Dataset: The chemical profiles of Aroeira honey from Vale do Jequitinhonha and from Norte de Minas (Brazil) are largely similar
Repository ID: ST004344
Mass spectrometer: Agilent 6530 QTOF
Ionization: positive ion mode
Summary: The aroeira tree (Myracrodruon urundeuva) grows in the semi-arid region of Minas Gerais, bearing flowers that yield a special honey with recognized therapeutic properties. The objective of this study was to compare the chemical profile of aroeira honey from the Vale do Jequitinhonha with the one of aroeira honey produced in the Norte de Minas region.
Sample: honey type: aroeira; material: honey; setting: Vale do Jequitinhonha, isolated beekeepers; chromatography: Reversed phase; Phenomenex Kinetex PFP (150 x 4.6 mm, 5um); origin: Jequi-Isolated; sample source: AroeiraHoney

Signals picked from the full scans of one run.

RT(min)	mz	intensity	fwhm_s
11.25	177.092	1.3e3	7
11.25	105.033	1.2e3	23
11.26	245.079	3.6e3	3
11.26	279.158	2.0e3	12
11.26	317.118	1.7e3	10
11.26	261.042	1.7e3	5
11.26	325.270	1.7e3	28
11.26	199.999	1.5e3	5
11.26	308.089	1.3e3	9
11.27	118.064	5.0e3	5
11.27	144.044	4.3e3	6
11.27	121.028	3.6e3	6
11.27	315.156	3.5e3	5
11.27	239.126	1.7e3	7
11.27	217.105	1.5e3	21
11.27	122.126	1.4e3	5
11.27	273.217	1.4e3	14
11.27	234.147	1.3e3	17
11.27	319.115	1.1e3	10
11.28	109.100	4.6e3	6
11.28	924.013	1.8e3	8
11.28	287.143	1.3e3	4
11.28	167.035	1.3e3	7
11.29	348.085	1.9e3	10
11.29	211.063	1.4e3	6
11.30	367.068	2.3e3	2
11.30	253.104	1.7e3	5
11.30	346.155	1.5e3	3
11.30	159.082	1.5e3	27
11.30	273.100	2.0e3	4
11.30	128.950	1.4e3	9
11.30	144.101	1.3e3	19
11.30	289.126	1.1e3	6
11.31	943.991	3.3e3	9
11.31	267.116	3.2e3	8
11.31	446.169	1.6e3	8
11.31	348.086	1.6e3	11
11.31	201.122	1.5e3	19
11.31	423.157	1.5e3	5
11.31	341.266	1.4e3	14
11.31	214.086	1.3e3	3
11.31	349.182	1.2e3	5
11.31	110.068	1.1e3	4
11.32	343.143	3.0e3	5
11.32	417.142	1.7e3	5
11.32	348.121	1.7e3	9
11.32	167.033	1.6e3	7
11.32	200.108	1.3e3	3
11.33	401.206	4.3e3	4
11.33	371.148	3.7e3	3
11.33	271.151	1.9e3	9
11.33	116.930	1.8e3	5
11.33	237.106	1.4e3	10
11.33	186.090	1.3e3	5
11.33	221.116	1.2e3	7
11.34	153.129	1.8e3	7
11.34	268.061	1.4e3	8
11.34	141.091	1.3e3	13
11.34	359.179	1.2e3	6
11.35	370.172	3.4e3	4
11.35	701.393	3.1e3	5
11.35	201.120	1.3e3	11
11.35	382.147	1.3e3	9
11.35	312.120	1.1e3	5
11.36	311.144	1.6e3	5
11.36	341.263	1.3e3	18
11.36	373.146	1.3e3	7
11.36	477.823	1.1e3	17
11.36	223.063	1.4e3	5
11.36	477.162	1.3e3	3
11.36	239.089	1.2e3	4
11.36	151.075	1.2e3	33
11.37	420.201	2.1e3	5
11.37	365.104	1.7e3	8
11.37	239.122	1.2e3	3
11.37	389.154	1.2e3	7
11.38	367.141	2.2e3	6
11.38	369.061	1.7e3	6
11.38	394.300	1.4e3	21
11.38	393.151	1.4e3	4
11.38	247.086	1.4e3	7
11.38	421.200	1.3e3	5
11.38	414.142	1.2e3	4
11.39	597.309	3.5e3	4
11.39	193.015	3.4e3	4
11.39	221.065	2.9e3	3
11.39	385.079	2.6e3	3
11.39	217.035	2.6e3	5
11.39	178.998	2.3e3	4
11.39	420.199	2.3e3	6
11.39	372.161	2.2e3	4
11.39	177.993	2.2e3	4
11.39	213.041	1.8e3	5
11.39	198.126	1.7e3	25
11.39	262.973	1.7e3	6
11.39	109.063	1.7e3	9
11.39	441.295	1.7e3	7
11.39	295.118	1.5e3	3
11.39	209.009	1.4e3	5
11.39	163.003	1.4e3	2
